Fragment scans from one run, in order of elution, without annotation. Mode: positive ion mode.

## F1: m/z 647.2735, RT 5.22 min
# m/z (Th),norm. int. (%)
334.1522,3
337.0362,11
337.1021,100
338.1055,3
437.0474,3
437.1923,90
438.1335,6
438.1985,20

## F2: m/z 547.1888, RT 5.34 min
# m/z (Th),norm. int. (%)
233.0782,14
337.1028,100
338.1042,17

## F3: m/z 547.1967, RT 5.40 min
# m/z (Th),norm. int. (%)
233.0794,20
234.0770,4
337.1014,100
338.1082,13
339.1054,5

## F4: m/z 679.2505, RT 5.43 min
# m/z (Th),norm. int. (%)
337.1056,63
338.1083,8
365.0177,4
365.1336,100
366.1402,23
367.1400,3

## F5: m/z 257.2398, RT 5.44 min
# m/z (Th),norm. int. (%)
117.0903,50
145.1108,100
150.1304,53
163.0697,78
178.1531,43
182.1641,44
206.0563,52
250.9187,56

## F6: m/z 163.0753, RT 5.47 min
# m/z (Th),norm. int. (%)
105.0356,21
163.0767,100

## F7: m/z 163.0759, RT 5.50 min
# m/z (Th),norm. int. (%)
105.0176,14
105.0340,54
163.0794,100

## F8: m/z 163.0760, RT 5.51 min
# m/z (Th),norm. int. (%)
105.0250,10
106.0230,7
123.0010,7
163.0778,100

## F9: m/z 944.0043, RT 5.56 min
# m/z (Th),norm. int. (%)
165.0358,22
178.9934,21
261.0982,15
337.1055,25
353.1487,16
365.0983,14
368.9534,21
389.0883,13
545.1846,11
629.0774,10
631.2078,19
631.2738,16
659.2878,11
661.3172,18
661.9191,20
677.2652,12
855.8985,10
944.0065,100

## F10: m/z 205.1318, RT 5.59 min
# m/z (Th),norm. int. (%)
178.1105,12
182.9858,9
187.0980,5
205.1327,100

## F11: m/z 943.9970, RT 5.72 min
# m/z (Th),norm. int. (%)
198.0171,5
287.2778,7
291.0574,10
337.1120,17
380.2270,6
393.0828,15
484.0940,10
614.3279,12
659.3558,8
663.2009,14
665.3849,6
918.3506,11
938.3497,12
943.9929,100

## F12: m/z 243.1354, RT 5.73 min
# m/z (Th),norm. int. (%)
107.0777,15
189.9781,15
197.9801,9
201.1794,3
208.1787,11
216.0369,8
219.1959,10
227.0884,12
243.1326,100

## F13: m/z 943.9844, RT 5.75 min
# m/z (Th),norm. int. (%)
201.1305,75
297.0129,100
314.1466,56
337.0705,58
338.0796,51
417.0319,74
443.0797,58
454.9986,57
460.8492,90
534.3078,54
599.1257,40
605.1157,43
615.2417,56
631.1025,39
632.5198,31
664.4578,19
730.0963,25
904.8409,54

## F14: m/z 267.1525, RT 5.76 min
# m/z (Th),norm. int. (%)
105.0181,14
151.1463,14
189.1282,8
199.9144,12
231.1049,12
231.8284,13
245.0549,12
249.1481,9
261.1025,12
267.1560,100

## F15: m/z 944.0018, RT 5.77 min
# m/z (Th),norm. int. (%)
123.0463,16
163.0760,17
175.1134,6
253.1824,11
312.8683,18
337.0864,10
405.2259,8
406.1499,6
481.1260,8
484.1771,19
569.0825,6
687.2326,12
692.2806,13
782.2692,10
906.2185,3
943.9994,100

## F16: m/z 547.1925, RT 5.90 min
# m/z (Th),norm. int. (%)
233.0652,13
234.0826,5
336.9906,3
337.1040,100
338.0991,12
339.1135,4

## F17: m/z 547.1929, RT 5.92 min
# m/z (Th),norm. int. (%)
233.0784,19
337.0183,5
337.1015,100
338.1101,14

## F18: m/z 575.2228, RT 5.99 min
# m/z (Th),norm. int. (%)
190.0138,6
233.0741,10
261.1039,36
262.1143,12
263.1065,8
266.2635,6
293.1805,6
337.0446,6
337.1012,62
338.1081,19
339.1136,6
362.9212,5
365.0869,19
365.1360,100
366.1378,49
367.1035,5
461.1805,5
572.1625,5

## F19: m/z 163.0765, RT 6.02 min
# m/z (Th),norm. int. (%)
105.0157,12
105.0358,100
136.0838,41

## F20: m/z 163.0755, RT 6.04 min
# m/z (Th),norm. int. (%)
105.0371,37
106.0052,16
106.0367,21
163.0775,100

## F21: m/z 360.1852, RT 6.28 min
# m/z (Th),norm. int. (%)
105.0398,8
126.0983,7
163.0196,11
163.0736,100
239.0798,6
336.9214,8
339.1803,5
360.1827,7

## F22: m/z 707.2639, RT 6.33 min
# m/z (Th),norm. int. (%)
244.9769,4
247.0815,4
328.9844,5
337.0491,6
337.1034,21
338.1159,6
364.9672,4
365.0435,7
365.1359,100
366.0959,3
366.1405,17
367.1392,5
395.0573,8
409.0356,4
411.0844,4
428.1921,4
495.1059,5
495.8386,4

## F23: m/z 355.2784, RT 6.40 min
# m/z (Th),norm. int. (%)
117.0754,16
149.0987,11
167.1038,11
222.0401,10
233.0776,7
287.1503,9
313.0483,3
329.2851,9
331.2758,19
331.3036,35
332.2950,15
332.3187,13
353.0768,10
353.2810,12
355.2781,100

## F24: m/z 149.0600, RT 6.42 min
# m/z (Th),norm. int. (%)
105.0308,43
149.0568,100

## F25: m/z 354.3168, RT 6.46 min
# m/z (Th),norm. int. (%)
117.0731,62
191.1419,56
196.9911,45
217.0849,100
222.0372,60
232.0488,56
243.8805,66
244.0183,35
292.1487,16
295.2628,20
303.2807,50
313.2699,34
331.2820,62
332.2912,43

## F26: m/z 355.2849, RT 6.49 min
# m/z (Th),norm. int. (%)
117.0745,40
183.0365,24
222.0553,29
284.1196,19
313.0694,31
313.2553,20
313.2903,24
331.2657,19
331.2943,100
332.3140,33
333.2999,27
353.1699,34
353.2572,30
353.2841,15

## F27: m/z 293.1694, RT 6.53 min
# m/z (Th),norm. int. (%)
121.0699,10
151.0780,11
181.0229,11
191.1696,14
196.9983,15
221.1653,18
274.2112,13
283.0261,14
291.1888,19
293.1652,100

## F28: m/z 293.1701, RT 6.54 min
# m/z (Th),norm. int. (%)
99.0491,15
195.1345,8
219.8799,16
277.2009,10
293.1700,100

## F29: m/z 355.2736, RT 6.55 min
# m/z (Th),norm. int. (%)
117.0773,18
143.0804,12
167.0277,12
199.1554,20
233.0735,11
295.2646,18
311.1733,12
313.0591,5
329.2032,11
331.2918,22
332.3089,10
335.2789,9
351.9377,7
353.0841,14
353.2464,11
355.2776,100

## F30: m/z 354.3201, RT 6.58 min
# m/z (Th),norm. int. (%)
117.0654,51
121.0629,46
217.0731,33
233.0855,28
295.0482,36
331.2389,27
331.3156,100
332.2820,47
333.2034,45
349.3136,32

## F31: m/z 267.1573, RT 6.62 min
# m/z (Th),norm. int. (%)
109.0589,4
223.2383,17
267.1551,100

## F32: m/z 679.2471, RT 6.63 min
# m/z (Th),norm. int. (%)
337.1032,54
338.1085,11
365.1343,100
366.1355,19

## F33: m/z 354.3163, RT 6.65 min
# m/z (Th),norm. int. (%)
78.0029,28
106.0095,32
117.0764,41
133.0868,30
147.1582,19
158.1033,21
252.1305,20
274.8099,12
296.2743,47
302.9669,29
305.7851,12
313.2753,41
314.2560,33
314.3079,34
315.3014,32
331.2483,55
331.2988,100
332.7326,22

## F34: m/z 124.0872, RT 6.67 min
# m/z (Th),norm. int. (%)
115.9687,10
124.0890,100

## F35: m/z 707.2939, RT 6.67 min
# m/z (Th),norm. int. (%)
337.0659,5
337.1087,12
338.0993,6
365.1350,100
366.1288,14
395.0673,3
448.9775,4
572.1555,3

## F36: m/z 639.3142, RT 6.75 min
# m/z (Th),norm. int. (%)
183.0723,21
184.9838,15
233.0730,16
263.1089,13
269.0145,12
284.9836,10
325.1433,17
325.1995,98
326.2099,32
337.1077,100
338.0865,30
339.1256,11
365.1549,18
366.1056,13
399.0909,15
487.1142,18
593.0615,13
599.3807,12

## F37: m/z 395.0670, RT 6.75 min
# m/z (Th),norm. int. (%)
325.2164,22
336.8664,4
337.0525,23
337.1082,100
338.1095,45
339.1065,29
347.1921,10
353.2770,19
354.4233,13
372.1892,16
377.3012,17

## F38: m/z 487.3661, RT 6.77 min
# m/z (Th),norm. int. (%)
261.1215,95
263.0573,100
285.0688,74
376.8210,22
390.1203,59
431.1723,57
461.2773,62

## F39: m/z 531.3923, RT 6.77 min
# m/z (Th),norm. int. (%)
217.0919,3
233.0467,7
261.0818,13
267.0600,9
285.0681,5
329.1508,8
337.0921,10
337.1216,11
338.0982,6
339.2210,10
375.1751,5
431.3445,5
531.3922,100

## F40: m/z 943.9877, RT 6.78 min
# m/z (Th),norm. int. (%)
181.0844,13
279.0377,12
337.0033,8
337.1091,13
338.1073,6
376.2152,14
427.0493,10
501.4261,11
542.9132,5
627.9012,4
632.0350,7
632.7352,12
927.7806,4
943.9925,100

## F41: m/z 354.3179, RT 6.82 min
# m/z (Th),norm. int. (%)
95.0030,16
107.0457,18
113.0786,16
115.0893,11
125.1228,17
131.0888,13
240.0613,27
246.2289,12
295.0788,17
307.9860,13
313.2908,34
331.2457,18
331.3051,100
332.2570,15
332.3058,30
333.2965,20
349.2976,24
354.3222,80

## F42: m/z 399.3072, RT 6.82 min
# m/z (Th),norm. int. (%)
149.0610,11
177.1162,9
200.0344,12
251.0467,5
261.1143,8
263.1640,8
343.2196,3
351.1180,7
358.1937,3
397.7437,2
399.3028,100

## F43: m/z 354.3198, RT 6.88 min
# m/z (Th),norm. int. (%)
111.1020,15
131.0794,8
139.0877,19
239.2144,9
246.2310,12
293.2014,12
306.9872,7
311.7675,9
313.2854,37
314.2717,8
329.2739,11
331.3010,99
332.2577,10
332.2847,10
333.3042,9
350.3076,8
352.1700,14
354.3229,100

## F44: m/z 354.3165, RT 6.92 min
# m/z (Th),norm. int. (%)
95.0537,18
125.1373,39
147.0844,87
164.9299,43
183.0947,48
183.1099,40
187.2314,13
233.0637,41
265.2551,29
295.2607,33
313.2481,35
314.2838,55
331.2336,41
331.2808,100
332.2975,81
332.3271,46
333.3084,35

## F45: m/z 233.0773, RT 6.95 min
# m/z (Th),norm. int. (%)
217.0800,3
233.0769,100

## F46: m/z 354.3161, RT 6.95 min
# m/z (Th),norm. int. (%)
99.0642,28
109.0966,15
131.0763,13
135.0706,13
147.0823,34
167.1850,20
217.0828,16
263.2383,15
295.1339,16
313.2843,14
321.2735,12
331.2716,23
331.3024,100
332.3094,42
340.1280,13
349.3120,50
352.1194,13
354.3206,88

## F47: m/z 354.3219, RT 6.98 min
# m/z (Th),norm. int. (%)
175.1575,41
217.0809,31
231.1225,37
253.1905,23
253.2709,29
299.9001,24
313.2820,36
313.3097,16
314.3221,12
321.1844,7
331.3022,100
332.2754,23
332.3126,40
352.1168,34

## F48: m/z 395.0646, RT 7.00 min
# m/z (Th),norm. int. (%)
285.1650,5
303.1837,23
337.1013,100
337.7909,8
338.0538,22
338.0869,16
338.1271,20
393.2821,11

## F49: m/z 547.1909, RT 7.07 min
# m/z (Th),norm. int. (%)
233.0817,16
337.1041,100
338.0620,4
338.1060,12

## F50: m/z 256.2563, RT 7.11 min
# m/z (Th),norm. int. (%)
117.0893,52
178.1283,36
191.1294,64
219.2102,100
234.0018,48

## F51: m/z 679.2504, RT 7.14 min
# m/z (Th),norm. int. (%)
337.1041,47
338.1105,9
365.1363,100
366.1419,16

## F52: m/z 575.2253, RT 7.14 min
# m/z (Th),norm. int. (%)
221.1262,7
227.1868,6
229.0810,5
233.0837,8
234.0637,7
261.0260,6
261.0814,10
261.1061,19
262.1101,14
263.1039,8
337.1003,100
338.1139,20
339.1029,5
365.0649,7
365.1363,61
366.1374,23
414.2734,7
416.0053,5

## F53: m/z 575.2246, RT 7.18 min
# m/z (Th),norm. int. (%)
156.0734,8
233.0487,13
234.0722,6
253.0130,11
261.0780,7
261.1086,35
262.1053,12
263.1177,9
333.0258,9
337.0998,100
338.1129,27
364.9584,10
365.0355,9
365.1310,82
366.1417,33
367.1476,10
447.4772,6
573.2950,7

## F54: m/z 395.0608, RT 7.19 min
# m/z (Th),norm. int. (%)
152.9796,17
184.0760,21
263.0739,13
335.2352,9
337.0611,13
337.0990,100
337.1421,19
337.9717,25
338.1049,28
353.3011,23
354.2801,15
393.2714,13

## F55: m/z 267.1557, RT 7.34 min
# m/z (Th),norm. int. (%)
164.8666,15
198.1976,16
248.1834,23
267.1517,100

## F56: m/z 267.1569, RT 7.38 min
# m/z (Th),norm. int. (%)
95.0857,23
221.1057,52
221.1526,74
233.0835,42
249.1430,59
249.1797,57
250.1987,100

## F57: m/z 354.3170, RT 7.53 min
# m/z (Th),norm. int. (%)
111.0902,13
127.0955,8
217.1655,15
222.0498,9
277.8772,13
295.2016,8
295.2825,10
313.2364,9
313.2730,18
313.3025,26
331.1997,8
331.2994,95
332.3166,20
335.2267,12
342.0298,9
348.4245,12
352.2171,13
354.3196,100

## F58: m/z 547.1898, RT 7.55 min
# m/z (Th),norm. int. (%)
179.1454,3
233.0732,22
337.0007,3
337.1026,100
338.0476,5
338.1059,22
339.0797,4

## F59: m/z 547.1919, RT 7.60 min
# m/z (Th),norm. int. (%)
215.0988,4
233.0769,12
267.1484,4
336.9462,6
337.0628,17
337.1029,100
338.1013,11
365.1344,5

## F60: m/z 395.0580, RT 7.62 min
# m/z (Th),norm. int. (%)
151.1500,9
223.0907,16
266.1117,13
329.1773,17
337.1036,100
337.2491,11
338.0971,21
339.1077,5
367.2009,16

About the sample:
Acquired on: maXis
Sample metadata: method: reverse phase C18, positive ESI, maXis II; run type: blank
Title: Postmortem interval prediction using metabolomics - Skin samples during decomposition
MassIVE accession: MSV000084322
